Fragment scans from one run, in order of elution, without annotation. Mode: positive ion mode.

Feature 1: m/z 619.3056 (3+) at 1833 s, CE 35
MAIN PEAKS, >15%: 678.0359 / 806.0943 / 862.7285. OTHER PEAKS, <15%: 374.2864 / 414.2994 / 472.2884 / 502.3688 / 505.9142 / 537.7701 / 551.0179 / 574.7510 / 575.3997 / 596.5150 / 600.2675 / 601.2579 / 603.9612 / 607.8221 / 609.5053 / 659.7787 / 669.3870 / 690.8151 / 695.1602 / 716.2277 / 722.0954 / 741.9002 / 742.5314 / 846.5969 / 853.8785.

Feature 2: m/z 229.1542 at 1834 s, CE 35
MAIN PEAKS, >15%: 115.9254. OTHER PEAKS, <15%: 69.9260 / 183.0859 / 210.9310.

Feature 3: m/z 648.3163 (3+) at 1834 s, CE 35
MAIN PEAKS, >15%: 721.7292 / 785.3825 / 786.2849 / 849.6548 / 905.9661 / 906.6804 / 1932.3417 / 1937.1976 / 1940.2664. OTHER PEAKS, <15%: 501.3484 / 502.4071 / 540.9013 / 549.2429 / 566.8611 / 601.0574 / 604.7756 / 609.9483 / 615.6067 / 622.2025 / 636.9648 / 665.0040 / 713.1005 / 722.5460 / 750.5634 / 776.7123 / 846.6241 / 897.5034 / 1919.1044.

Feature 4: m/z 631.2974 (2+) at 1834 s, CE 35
MAIN PEAKS, >15%: 513.6545 / 522.5063 / 558.0146 / 562.7153 / 563.3530 / 571.9640 / 613.6212 / 912.4266 / 1025.5476 / 1026.5898 / 1043.5366 / 1044.5784. OTHER PEAKS, <15%: 219.1146 / 515.1485 / 549.1849 / 572.9445 / 585.3188 / 588.8600 / 592.3793 / 622.5826 / 703.3535 / 875.1785 / 913.3882 / 930.3941 / 1018.6428 / 1029.6276 / 1030.6057 / 1125.6890.

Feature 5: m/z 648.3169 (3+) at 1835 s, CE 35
MAIN PEAKS, >15%: 713.2121 / 721.6042 / 785.5688 / 849.6812 / 906.2964 / 1937.5389. OTHER PEAKS, <15%: 484.9925 / 501.3998 / 502.4371 / 549.4653 / 600.9250 / 604.5364 / 615.3334 / 622.4907 / 636.9241 / 637.8116 / 664.8808 / 712.3140 / 724.3336 / 768.2693 / 775.5792 / 777.2407 / 796.2847 / 846.5276 / 850.7021 / 897.5425 / 1892.1477 / 1900.3033.

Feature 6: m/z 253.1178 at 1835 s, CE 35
MAIN PEAKS, >15%: 165.9973 / 207.1423 / 235.0662. OTHER PEAKS, <15%: 119.9617 / 236.0494.

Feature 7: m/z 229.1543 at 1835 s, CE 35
MAIN PEAKS, >15%: 115.9269. OTHER PEAKS, <15%: 85.9804 / 183.0866 / 200.9198 / 211.0362.

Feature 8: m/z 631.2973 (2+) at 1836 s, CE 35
MAIN PEAKS, >15%: 522.3177 / 557.8707 / 558.5689 / 562.9925 / 571.9326 / 613.5982 / 1025.5494 / 1026.5271 / 1043.4594 / 1044.6184. OTHER PEAKS, <15%: 508.5954 / 513.2243 / 523.0211 / 553.9399 / 563.9477 / 572.8605 / 586.1014 / 598.6523 / 599.5599 / 601.5598 / 614.4839 / 622.6046 / 674.1725 / 889.5244 / 912.4102 / 930.4437 / 1029.4518 / 1030.5580.

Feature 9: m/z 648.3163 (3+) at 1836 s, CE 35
MAIN PEAKS, >15%: 906.3262 / 1907.7821. OTHER PEAKS, <15%: 374.3571 / 428.0777 / 501.3885 / 502.4886 / 549.4077 / 566.9108 / 601.1652 / 604.3876 / 615.3812 / 664.8963 / 665.5153 / 713.7892 / 721.3985 / 722.1246 / 731.4201 / 785.4029 / 786.0206 / 796.0922 / 846.3237 / 849.3640 / 850.2563 / 897.3934 / 907.2107 / 1839.1788 / 1873.6185 / 1930.5359.

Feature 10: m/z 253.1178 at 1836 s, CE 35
MAIN PEAKS, >15%: 165.9719 / 207.0654 / 235.1231.

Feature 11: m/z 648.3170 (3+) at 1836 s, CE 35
MAIN PEAKS, >15%: 721.6881 / 785.7191 / 906.3029. OTHER PEAKS, <15%: 501.3369 / 502.3587 / 549.4712 / 566.6804 / 595.1255 / 601.1358 / 602.4160 / 614.7094 / 615.7010 / 636.8890 / 665.1160 / 712.8555 / 722.6544 / 776.7068 / 777.3874 / 796.9274 / 846.6314 / 849.4395 / 850.0698 / 897.0180 / 897.6509 / 907.1312 / 1774.7136 / 1904.8005 / 1921.6959.

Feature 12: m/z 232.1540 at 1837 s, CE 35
MAIN PEAKS, >15%: 84.9346 / 172.9280. OTHER PEAKS, <15%: 144.0654 / 154.8958.

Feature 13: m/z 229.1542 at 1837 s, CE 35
MAIN PEAKS, >15%: 115.9213. OTHER PEAKS, <15%: 69.9749 / 85.9679 / 183.1333 / 211.0265.

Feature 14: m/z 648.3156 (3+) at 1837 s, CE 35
MAIN PEAKS, >15%: 549.3571 / 566.7485 / 637.0723 / 721.5564 / 785.5037 / 849.6531 / 906.2353 / 1918.1500. OTHER PEAKS, <15%: 485.1091 / 501.3471 / 502.3969 / 595.0501 / 600.8531 / 615.2447 / 621.9605 / 630.6212 / 632.0003 / 726.8414 / 783.4871 / 786.1158 / 796.7824 / 800.8570 / 846.6050 / 897.3525 / 1799.2423 / 1835.4679 / 1905.7858 / 1937.0900.

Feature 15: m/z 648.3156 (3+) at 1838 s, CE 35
MAIN PEAKS, >15%: 721.6226 / 722.4836 / 785.6845 / 796.4388 / 849.6953 / 906.2790 / 907.0773. OTHER PEAKS, <15%: 374.3567 / 501.3798 / 502.3592 / 540.8694 / 549.4753 / 563.9377 / 566.5606 / 595.2896 / 600.9396 / 604.6215 / 606.5214 / 636.9262 / 639.1492 / 713.2841 / 734.1295 / 776.7322 / 786.5781 / 846.3867 / 850.4705 / 898.2507 / 1785.2555.

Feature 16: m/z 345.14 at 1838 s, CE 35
MAIN PEAKS, >15%: 136.0248 / 182.0246 / 328.1804. OTHER PEAKS, <15%: 164.9251 / 198.9484 / 208.1059 / 213.0507 / 222.0455 / 229.2207 / 246.2799 / 270.1359 / 271.2088 / 297.0292 / 299.2150 / 300.2339 / 301.2450 / 309.3660 / 321.0402 / 324.0524 / 327.1230 / 329.7732 / 335.8945 / 338.0642 / 339.3180.

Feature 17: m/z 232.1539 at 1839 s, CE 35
MAIN PEAKS, >15%: 84.9385 / 172.9601. OTHER PEAKS, <15%: 144.0087 / 154.8425.

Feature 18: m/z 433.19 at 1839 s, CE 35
MAIN PEAKS, >15%: 247.0401 / 284.1220 / 302.1301 / 369.0135 / 397.1858 / 415.1505. OTHER PEAKS, <15%: 132.1474 / 183.1020 / 187.1367 / 201.0396 / 211.0356 / 228.9219 / 245.9728 / 256.1381 / 351.1036 / 358.3209 / 362.8571 / 365.4161 / 369.7294 / 382.9325 / 387.3167 / 403.6892 / 416.1900 / 418.8563 / 421.9638 / 423.8567 / 426.4576 / 427.4223.

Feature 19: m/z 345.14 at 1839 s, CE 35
MAIN PEAKS, >15%: 136.0173 / 182.0551 / 299.1812 / 328.1663. OTHER PEAKS, <15%: 156.9206 / 185.1049 / 211.2283 / 213.1394 / 222.0466 / 261.1112 / 294.9400 / 296.2640 / 300.2382 / 314.0035 / 323.0715 / 327.0708.

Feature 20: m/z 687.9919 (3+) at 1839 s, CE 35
MAIN PEAKS, >15%: 596.7117 / 634.2250 / 657.3511 / 663.3651 / 676.4744 / 893.9761 / 894.7497 / 950.8132 / 951.5689 / 1871.0297 / 1961.8414 / 1998.3812. OTHER PEAKS, <15%: 628.2398 / 644.5328 / 645.8061 / 653.5749 / 660.8661 / 708.5752 / 837.6138 / 838.5525 / 1911.6029 / 1925.5731 / 1931.9662 / 1933.4402 / 1942.5646 / 1958.3250 / 1971.2030 / 1986.7792.

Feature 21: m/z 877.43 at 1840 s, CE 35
MAIN PEAKS, >15%: 572.3465 / 791.1797 / 842.1804 / 844.8854 / 851.6309 / 853.9996 / 863.2151. OTHER PEAKS, <15%: 324.3061 / 529.3588 / 555.9666 / 615.6369 / 625.5162 / 664.3852 / 668.2065 / 745.6907 / 798.2450 / 808.1607 / 813.2784 / 817.0637 / 817.9890 / 821.7006 / 836.6562 / 840.3705 / 845.8908 / 847.4584 / 857.0703 / 864.0785 / 867.7249.

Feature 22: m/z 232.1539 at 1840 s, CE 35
MAIN PEAKS, >15%: 84.9250 / 172.9680. OTHER PEAKS, <15%: 144.0519.

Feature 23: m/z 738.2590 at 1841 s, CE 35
MAIN PEAKS, >15%: 589.2558 / 720.2554. OTHER PEAKS, <15%: 240.9173 / 314.2517 / 424.3406 / 442.1830 / 460.2015 / 478.1147 / 559.8486 / 571.1567 / 572.1943 / 591.3544 / 609.3810 / 640.9426 / 662.2444 / 665.6121 / 666.3282 / 671.5140 / 673.2757 / 683.5738 / 684.3991 / 685.5366 / 696.4268 / 698.5828 / 702.1658 / 716.0217 / 721.1541 / 726.3695.

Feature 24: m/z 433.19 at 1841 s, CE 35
MAIN PEAKS, >15%: 247.0492 / 284.1299 / 302.0990 / 369.0187 / 397.0551 / 415.2599. OTHER PEAKS, <15%: 200.9471 / 219.0907 / 251.2283 / 297.0788 / 300.2666 / 328.1940 / 334.2564 / 351.2174 / 352.2265 / 355.4155 / 362.8305 / 366.3034 / 371.2472 / 379.1308 / 387.1097 / 390.8737 / 401.8774 / 411.7523 / 420.3238 / 421.2589 / 424.0108 / 426.6747.

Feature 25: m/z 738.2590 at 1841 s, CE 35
MAIN PEAKS, >15%: 589.1533 / 590.3309 / 615.1503 / 695.6147 / 704.7540 / 705.9784 / 721.2411 / 722.3688 / 723.6793. OTHER PEAKS, <15%: 425.2173 / 460.2783 / 553.1332 / 554.2129 / 572.2514 / 610.2352 / 625.1022 / 662.2377 / 668.8451 / 689.1705 / 696.3580 / 701.1224 / 703.0904 / 707.2813 / 709.2545 / 717.9343 / 720.1841 / 727.5767 / 730.1266.

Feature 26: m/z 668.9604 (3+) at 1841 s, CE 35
MAIN PEAKS, >15%: 583.5671 / 657.5937 / 865.6677 / 874.6027 / 875.5378 / 928.0472 / 1856.6178 / 1933.0309 / 1976.4518 / 1994.9540. OTHER PEAKS, <15%: 577.6599 / 584.3672 / 607.8138 / 648.1695 / 697.8504 / 738.8347 / 748.2655 / 808.5197 / 810.3053 / 831.2307 / 866.6049 / 890.6714 / 937.4908 / 1845.8622 / 1945.2616 / 1959.5691 / 1996.1906 / 1999.5104.

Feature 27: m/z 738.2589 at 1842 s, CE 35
MAIN PEAKS, >15%: 589.2157 / 720.2354. OTHER PEAKS, <15%: 244.2125 / 331.1828 / 373.0309 / 424.1203 / 442.0991 / 460.1344 / 522.2960 / 553.3275 / 571.3029 / 572.3478 / 591.1633 / 609.3488 / 624.5747 / 627.5704 / 635.5081 / 640.8792 / 656.3823 / 671.2856 / 692.9266 / 702.2659 / 703.4017 / 705.5567 / 709.7024 / 721.1630 / 722.5137 / 726.4688.

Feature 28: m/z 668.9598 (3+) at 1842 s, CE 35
MAIN PEAKS, >15%: 583.5488 / 657.3022 / 743.5221 / 748.2143 / 874.6330 / 875.5043 / 927.8994 / 1935.2513 / 1985.0814 / 1997.9280 / 1998.7484. OTHER PEAKS, <15%: 502.3555 / 577.7464 / 626.0500 / 641.1385 / 645.4720 / 658.0023 / 659.8358 / 723.3071 / 753.5067 / 761.6689 / 809.8048 / 810.5302 / 865.9297 / 890.6815 / 928.6671 / 1990.7697 / 1994.8182.

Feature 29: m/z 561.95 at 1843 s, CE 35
MAIN PEAKS, >15%: 344.0160 / 432.2085 / 445.7786 / 480.6979 / 505.3438 / 514.5291 / 527.8072 / 528.4482 / 536.8765 / 540.0340 / 541.6110 / 547.0197 / 550.1476 / 552.4859. OTHER PEAKS, <15%: 245.9182 / 298.0397 / 326.0941 / 334.7072 / 415.4647 / 486.7544 / 490.4651 / 493.0884 / 499.7452 / 501.4534 / 510.3798 / 544.4210 / 548.7612 / 550.8677.

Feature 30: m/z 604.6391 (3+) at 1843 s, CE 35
MAIN PEAKS, >15%: 472.2537 / 592.8178 / 671.1082 / 720.7186. OTHER PEAKS, <15%: 337.1949 / 373.0071 / 520.6389 / 557.3297 / 567.9200 / 571.7713 / 574.0970 / 578.3948 / 580.8188 / 587.5953 / 590.9035 / 593.5735 / 595.4564 / 625.8145 / 662.3075 / 672.0886 / 689.1939 / 700.9647 / 703.2237 / 722.0369 / 750.0451 / 777.7601 / 813.0063 / 853.8342.

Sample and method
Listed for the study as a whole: food metagenome, blank sample
Acquired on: LTQ-FT (Thermo Fisher Scientific)
Sample: food: Pork hum; organism: food metagenome
Project: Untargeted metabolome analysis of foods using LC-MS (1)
